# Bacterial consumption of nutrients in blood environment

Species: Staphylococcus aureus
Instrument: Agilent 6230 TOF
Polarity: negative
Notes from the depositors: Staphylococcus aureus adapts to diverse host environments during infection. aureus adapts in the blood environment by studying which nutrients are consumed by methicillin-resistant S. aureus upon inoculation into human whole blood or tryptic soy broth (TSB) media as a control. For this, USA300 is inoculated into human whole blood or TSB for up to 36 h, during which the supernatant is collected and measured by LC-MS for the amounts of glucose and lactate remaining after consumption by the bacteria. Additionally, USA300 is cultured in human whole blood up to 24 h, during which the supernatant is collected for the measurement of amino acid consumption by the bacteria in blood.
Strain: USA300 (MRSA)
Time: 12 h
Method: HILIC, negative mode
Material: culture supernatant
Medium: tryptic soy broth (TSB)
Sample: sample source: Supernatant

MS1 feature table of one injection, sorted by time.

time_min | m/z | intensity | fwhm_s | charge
8.17 | 466.803 | 7.0e3 | 60 | -
8.17 | 716.689 | 6.0e3 | 58 | -
8.19 | 704.304 | 2.1e4 | 46 | 1
8.19 | 380.842 | 2.0e4 | 64 | -
8.19 | 313.097 | 8.3e3 | 15 | -
8.19 | 382.841 | 8.3e3 | 62 | -
8.19 | 1022.574 | 5.6e3 | 7 | -
8.20 | 198.945 | 8.7e3 | 117 | -
8.20 | 306.073 | 7.9e3 | 82 | -
8.20 | 286.853 | 6.9e3 | 83 | -
8.20 | 370.814 | 6.4e3 | 73 | -
8.20 | 606.725 | 5.4e3 | 71 | -
8.22 | 214.918 | 7.7e3 | 75 | -
8.22 | 301.001 | 7.0e3 | 54 | -
8.24 | 216.097 | 9.2e3 | 37 | -
8.25 | 299.087 | 1.1e4 | 49 | -
8.25 | 1098.561 | 7.2e3 | 45 | 1
8.30 | 218.932 | 4.2e4 | 63 | -
8.30 | 438.802 | 7.0e3 | 83 | -
8.34 | 187.107 | 1.1e4 | 18 | -
8.35 | 696.392 | 6.4e3 | 38 | 1
8.39 | 270.879 | 6.7e3 | 96 | -
8.40 | 118.930 | 2.2e4 | 101 | -
8.40 | 412.219 | 2.2e4 | 33 | -
8.40 | 136.991 | 5.4e3 | 12 | -
8.45 | 202.891 | 9.0e3 | 80 | -
8.47 | 354.840 | 6.9e3 | 89 | -
8.47 | 1038.001 | 5.5e3 | 12 | -
8.50 | 182.988 | 5.9e3 | 81 | -
8.52 | 120.927 | 1.0e4 | 99 | -
8.52 | 90.134 | 6.1e3 | 7 | -
8.55 | 173.092 | 1.6e4 | 14 | -
8.55 | 621.200 | 6.3e3 | 23 | -
8.57 | 413.221 | 5.7e3 | 31 | -
8.63 | 266.932 | 8.8e3 | 104 | -
8.65 | 258.049 | 8.4e3 | 13 | -
8.67 | 677.544 | 7.9e3 | 99 | -
8.70 | 649.512 | 2.9e4 | 91 | -
8.70 | 321.059 | 1.6e4 | 17 | -
8.70 | 685.359 | 7.7e3 | 21 | 1
